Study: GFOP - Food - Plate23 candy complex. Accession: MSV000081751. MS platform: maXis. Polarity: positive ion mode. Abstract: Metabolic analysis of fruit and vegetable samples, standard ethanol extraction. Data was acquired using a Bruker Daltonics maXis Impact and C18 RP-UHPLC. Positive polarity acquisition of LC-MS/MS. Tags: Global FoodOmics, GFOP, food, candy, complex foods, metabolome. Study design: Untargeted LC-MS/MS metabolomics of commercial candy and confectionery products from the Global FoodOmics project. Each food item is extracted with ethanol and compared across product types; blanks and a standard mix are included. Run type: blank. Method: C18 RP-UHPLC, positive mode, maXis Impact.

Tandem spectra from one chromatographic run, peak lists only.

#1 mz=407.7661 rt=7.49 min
225.043 ... 999
223.064 ... 664
299.060 ... 399
149.045 ... 135
226.043 ... 130
281.052 ... 101
207.031 ... 89
224.062 ... 85
300.056 ... 85
167.057 ... 79
227.039 ... 77
301.063 ... 74
285.013 ... 46

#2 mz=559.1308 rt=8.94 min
559.131 ... 999
357.068 ... 175
223.063 ... 107
225.061 ... 105
301.059 ... 86
355.071 ... 76
356.071 ... 73
287.009 ... 67
358.069 ... 56
299.065 ... 50
300.060 ... 49
227.042 ... 48
373.098 ... 47
226.042 ... 44

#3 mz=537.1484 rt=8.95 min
355.069 ... 999
285.010 ... 694
299.063 ... 619
223.063 ... 528
225.043 ... 422
356.071 ... 403
281.052 ... 213
357.071 ... 213
266.997 ... 190
300.063 ... 169
286.009 ... 155
371.103 ... 140
287.007 ... 122
224.068 ... 99

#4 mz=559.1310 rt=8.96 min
559.133 ... 999
357.068 ... 172
301.059 ... 170
223.064 ... 167
287.006 ... 114
299.061 ... 110
355.071 ... 108
224.063 ... 93
225.060 ... 81
356.073 ... 77
358.066 ... 73
225.042 ... 70
226.046 ... 68
227.040 ... 66

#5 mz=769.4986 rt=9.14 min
195.003 ... 999
184.072 ... 343
575.501 ... 296
769.502 ... 262
164.009 ... 215
603.535 ... 175
625.513 ... 141
766.525 ... 131
629.550 ... 117
630.547 ... 95
597.481 ... 94
598.493 ... 89
604.547 ... 74
626.519 ... 70

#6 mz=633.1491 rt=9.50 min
633.150 ... 999
357.068 ... 180
355.070 ... 94
356.071 ... 91
285.009 ... 87
223.064 ... 80
299.062 ... 72
301.060 ... 59
225.058 ... 56
358.070 ... 50
224.063 ... 49
373.100 ... 48
300.062 ... 42
361.023 ... 39

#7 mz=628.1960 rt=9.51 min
355.070 ... 999
223.064 ... 519
299.062 ... 482
356.071 ... 395
285.010 ... 296
371.102 ... 221
225.042 ... 210
359.029 ... 207
357.068 ... 164
281.052 ... 151
300.062 ... 121
266.999 ... 113
429.091 ... 112
297.082 ... 105

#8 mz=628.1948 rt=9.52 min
355.071 ... 999
223.064 ... 584
299.062 ... 488
285.009 ... 365
356.070 ... 338
225.043 ... 254
359.028 ... 217
357.068 ... 192
371.101 ... 190
281.052 ... 139
300.062 ... 129
286.012 ... 104
266.999 ... 104
224.065 ... 100

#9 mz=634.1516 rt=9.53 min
634.152 ... 999
357.068 ... 152
358.068 ... 125
356.071 ... 85
301.060 ... 69
225.062 ... 69
223.064 ... 68
299.069 ... 52
287.006 ... 51
224.066 ... 51
300.062 ... 49
361.024 ... 41
302.060 ... 37
355.069 ... 35

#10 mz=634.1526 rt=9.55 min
634.146 ... 999
356.072 ... 193
357.071 ... 107
302.063 ... 93
358.074 ... 93
359.063 ... 91
355.069 ... 79
301.065 ... 70

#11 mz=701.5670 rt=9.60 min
701.570 ... 999
601.515 ... 455
184.075 ... 359
602.517 ... 263
600.509 ... 240
384.327 ... 200
135.118 ... 107
155.013 ... 94
339.286 ... 92
263.235 ... 77
401.356 ... 74
338.273 ... 72
397.324 ... 69
385.334 ... 67

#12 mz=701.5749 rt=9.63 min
701.571 ... 999
601.518 ... 751
184.072 ... 324
602.523 ... 269
600.507 ... 234
384.323 ... 117
109.103 ... 114
397.327 ... 83
263.238 ... 81
155.014 ... 75
365.102 ... 70
133.102 ... 65
95.085 ... 64
437.371 ... 61

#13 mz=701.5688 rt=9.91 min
701.569 ... 999
601.517 ... 781
600.510 ... 350
698.452 ... 286
698.947 ... 260
602.521 ... 228
339.292 ... 127
337.274 ... 118
184.075 ... 112
263.235 ... 88
365.107 ... 86
397.327 ... 85
603.525 ... 76
265.253 ... 68

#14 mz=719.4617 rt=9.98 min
184.074 ... 999
575.503 ... 538
577.519 ... 538
621.486 ... 348
599.506 ... 271
576.504 ... 200
578.528 ... 172
120.967 ... 162
601.519 ... 161
719.456 ... 150
622.491 ... 139
282.280 ... 117
602.526 ... 104
623.503 ... 101

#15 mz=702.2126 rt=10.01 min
355.070 ... 999
299.062 ... 528
223.063 ... 463
359.029 ... 428
356.071 ... 333
285.011 ... 312
371.101 ... 235
429.090 ... 213
225.044 ... 182
360.030 ... 155
300.063 ... 138
357.069 ... 137
281.050 ... 130
341.019 ... 127

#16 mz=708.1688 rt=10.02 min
708.170 ... 999
357.066 ... 113
358.069 ... 63
355.070 ... 55
356.073 ... 47
223.065 ... 43
301.062 ... 40
225.057 ... 35
184.074 ... 35
361.026 ... 35
360.031 ... 33
300.062 ... 32
432.083 ... 30
359.068 ... 30

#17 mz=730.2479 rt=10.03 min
184.074 ... 999
727.582 ... 155
727.974 ... 137
728.480 ... 112
727.467 ... 104
185.080 ... 71
591.541 ... 66
575.499 ... 54
675.549 ... 53
728.583 ... 51
313.276 ... 48

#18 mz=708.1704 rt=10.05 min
708.170 ... 999
184.074 ... 133
357.067 ... 109
355.073 ... 83
301.058 ... 83
358.068 ... 81
356.069 ... 73
299.064 ... 68
225.061 ... 66
300.068 ... 57
302.059 ... 50
359.072 ... 48
223.067 ... 44
362.029 ... 43

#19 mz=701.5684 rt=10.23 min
701.568 ... 999
601.515 ... 365
602.520 ... 116
600.509 ... 115
263.240 ... 80
365.107 ... 68
397.334 ... 68
184.072 ... 65
603.533 ... 45
109.102 ... 43
339.287 ... 42
419.309 ... 40
699.486 ... 37
698.454 ... 35

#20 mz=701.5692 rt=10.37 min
701.569 ... 999
601.521 ... 343
602.520 ... 165
600.506 ... 143
339.282 ... 67
397.331 ... 59
398.332 ... 56
437.364 ... 56
586.494 ... 43
365.105 ... 43
109.100 ... 41
338.277 ... 35
459.346 ... 33

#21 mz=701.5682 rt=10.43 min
701.568 ... 999
601.520 ... 336
600.506 ... 120
602.520 ... 91
184.072 ... 71
563.510 ... 70
397.334 ... 69
109.101 ... 58
265.253 ... 52
365.102 ... 52
445.330 ... 47
585.491 ... 45
337.275 ... 44
409.324 ... 44

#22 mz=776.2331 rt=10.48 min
355.070 ... 999
299.062 ... 524
359.029 ... 368
223.064 ... 356
356.072 ... 345
371.102 ... 326
285.010 ... 219
429.090 ... 210
357.068 ... 197
281.051 ... 140
300.064 ... 119
360.028 ... 111
341.018 ... 108
372.102 ... 101

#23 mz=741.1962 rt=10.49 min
299.061 ... 999
359.027 ... 660
149.045 ... 380
239.096 ... 341
415.038 ... 328
281.051 ... 296
167.055 ... 268
300.062 ... 264
355.068 ... 248
360.029 ... 242
225.044 ... 236
429.088 ... 154
147.066 ... 147
416.039 ... 142

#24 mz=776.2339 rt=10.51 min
355.070 ... 999
299.061 ... 453
359.028 ... 385
223.064 ... 323
356.071 ... 313
371.102 ... 285
285.010 ... 244
357.069 ... 194
429.088 ... 181
300.063 ... 140
225.044 ... 132
360.029 ... 106
281.052 ... 106
341.018 ... 104

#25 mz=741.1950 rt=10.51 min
299.061 ... 999
359.030 ... 630
149.045 ... 457
281.050 ... 362
239.095 ... 351
225.043 ... 344
415.036 ... 340
167.057 ... 336
355.068 ... 244
360.031 ... 241
603.538 ... 237
416.037 ... 227
300.059 ... 218
221.085 ... 211

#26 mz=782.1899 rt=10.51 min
184.073 ... 999
782.191 ... 198
185.076 ... 53

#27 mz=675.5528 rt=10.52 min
675.550 ... 999
575.500 ... 508
576.509 ... 306
565.517 ... 107
239.242 ... 102
313.277 ... 102
397.330 ... 97
419.314 ... 90
587.503 ... 63
369.310 ... 56
263.235 ... 53
384.324 ... 53
383.310 ... 52
588.505 ... 51

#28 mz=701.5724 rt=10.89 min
701.568 ... 999
601.516 ... 112
602.526 ... 86
409.331 ... 74
671.386 ... 69
419.315 ... 68
365.105 ... 61
397.329 ... 53
699.542 ... 43
591.510 ... 42
614.526 ... 37

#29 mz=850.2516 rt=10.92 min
355.070 ... 999
299.062 ... 394
356.070 ... 362
371.102 ... 361
359.029 ... 308
429.088 ... 243
223.064 ... 218
285.009 ... 182
357.069 ... 165
372.102 ... 152
281.052 ... 132
445.119 ... 122
360.029 ... 110
430.091 ... 106

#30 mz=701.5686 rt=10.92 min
701.570 ... 999
601.508 ... 106
671.384 ... 94
591.531 ... 69
397.327 ... 64
602.531 ... 63
672.400 ... 50
592.540 ... 48
600.508 ... 45
613.517 ... 45
646.375 ... 42

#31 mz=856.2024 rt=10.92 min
856.209 ... 999
357.068 ... 405
355.070 ... 345
356.071 ... 305
373.101 ... 173
358.070 ... 145
223.064 ... 142
299.064 ... 134
300.062 ... 119
359.029 ... 119
361.028 ... 113
431.089 ... 108
371.101 ... 101
301.060 ... 99

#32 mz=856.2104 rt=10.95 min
856.209 ... 999
357.068 ... 368
356.070 ... 261
355.070 ... 250
359.030 ... 139
373.100 ... 126
301.063 ... 115
358.069 ... 107
299.066 ... 98
223.066 ... 96
360.032 ... 96
371.102 ... 93
374.100 ... 91
372.105 ... 89

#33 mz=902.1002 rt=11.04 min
902.093 ... 999
649.419 ... 52
533.326 ... 32
823.550 ... 30
899.630 ... 29
899.115 ... 28
258.161 ... 23
899.582 ... 22
707.447 ... 22
881.575 ... 21
475.280 ... 20

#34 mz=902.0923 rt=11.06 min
902.100 ... 999
899.652 ... 36
649.408 ... 31
765.493 ... 29
591.366 ... 28
882.586 ... 27
900.116 ... 24
823.532 ... 23
475.289 ... 22
605.548 ... 22
675.545 ... 22
533.343 ... 22

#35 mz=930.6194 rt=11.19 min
930.617 ... 999
577.521 ... 52
579.541 ... 32
765.508 ... 31
475.280 ... 29
928.643 ... 29
928.137 ... 26
605.553 ... 24
533.327 ... 23
707.455 ... 22
823.536 ... 22
591.374 ... 21
578.520 ... 19
87.043 ... 17

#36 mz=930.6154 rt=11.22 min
930.616 ... 999
707.457 ... 59
928.141 ... 40
649.415 ... 38
577.519 ... 36
533.337 ... 36
606.544 ... 34
591.356 ... 33
881.585 ... 33
475.286 ... 32
605.550 ... 31
765.496 ... 31
417.239 ... 30
87.044 ... 30

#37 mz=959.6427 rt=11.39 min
959.639 ... 999
649.405 ... 47
957.664 ... 46
765.497 ... 46
957.160 ... 42
417.251 ... 37
591.368 ... 31
475.295 ... 30
117.092 ... 29
99.084 ... 25
823.639 ... 25
87.046 ... 24
881.593 ... 23
824.542 ... 23

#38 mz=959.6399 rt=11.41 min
959.641 ... 999
87.045 ... 53
957.672 ... 43
591.372 ... 39
533.332 ... 34
823.533 ... 32
605.550 ... 31
649.413 ... 30
937.143 ... 28
707.466 ... 26
157.122 ... 26
765.503 ... 23
81.070 ... 22
117.091 ... 22

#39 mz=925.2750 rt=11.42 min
355.070 ... 999
371.101 ... 424
299.060 ... 392
429.090 ... 353
359.025 ... 322
356.071 ... 292
285.011 ... 212
223.063 ... 204
445.120 ... 166
341.022 ... 140
373.094 ... 133
372.104 ... 132
297.086 ... 131
281.048 ... 115

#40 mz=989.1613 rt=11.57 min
989.162 ... 999
591.371 ... 66
475.289 ... 52
986.685 ... 48
765.492 ... 38
986.183 ... 36
417.245 ... 32
99.081 ... 31
823.533 ... 29
766.491 ... 26
649.419 ... 23
533.331 ... 22
707.457 ... 21

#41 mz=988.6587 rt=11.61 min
988.662 ... 999
707.451 ... 46
765.505 ... 46
823.546 ... 38
87.045 ... 36
986.688 ... 33
986.173 ... 32
475.291 ... 26
533.334 ... 26
591.372 ... 24
534.333 ... 21
99.080 ... 20

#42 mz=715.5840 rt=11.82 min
715.584 ... 999
411.348 ... 102
412.348 ... 45
465.403 ... 42
467.412 ... 37
437.365 ... 34
515.407 ... 32
543.445 ... 32
459.353 ... 31
493.421 ... 30
487.374 ... 28
549.490 ... 24
433.332 ... 22
438.364 ... 21

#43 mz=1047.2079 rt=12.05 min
1047.203 ... 999
881.571 ... 63
591.379 ... 58
765.486 ... 55

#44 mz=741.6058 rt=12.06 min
741.604 ... 999
437.363 ... 114
459.343 ... 97
439.383 ... 68
411.349 ... 55
625.506 ... 50

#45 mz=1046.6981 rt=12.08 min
1046.701 ... 999
1044.229 ... 68
591.348 ... 61

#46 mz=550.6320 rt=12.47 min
550.628 ... 999
547.349 ... 35

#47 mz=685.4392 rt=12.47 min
685.439 ... 999
383.314 ... 312
405.298 ... 188
411.347 ... 180
579.548 ... 115
412.355 ... 110

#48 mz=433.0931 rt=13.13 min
365.107 ... 999
203.054 ... 478
158.964 ... 209
366.109 ... 162
185.041 ... 154
226.953 ... 144
90.978 ... 132
184.890 ... 98
267.045 ... 71
311.294 ... 51
204.055 ... 49
367.107 ... 40
135.002 ... 33
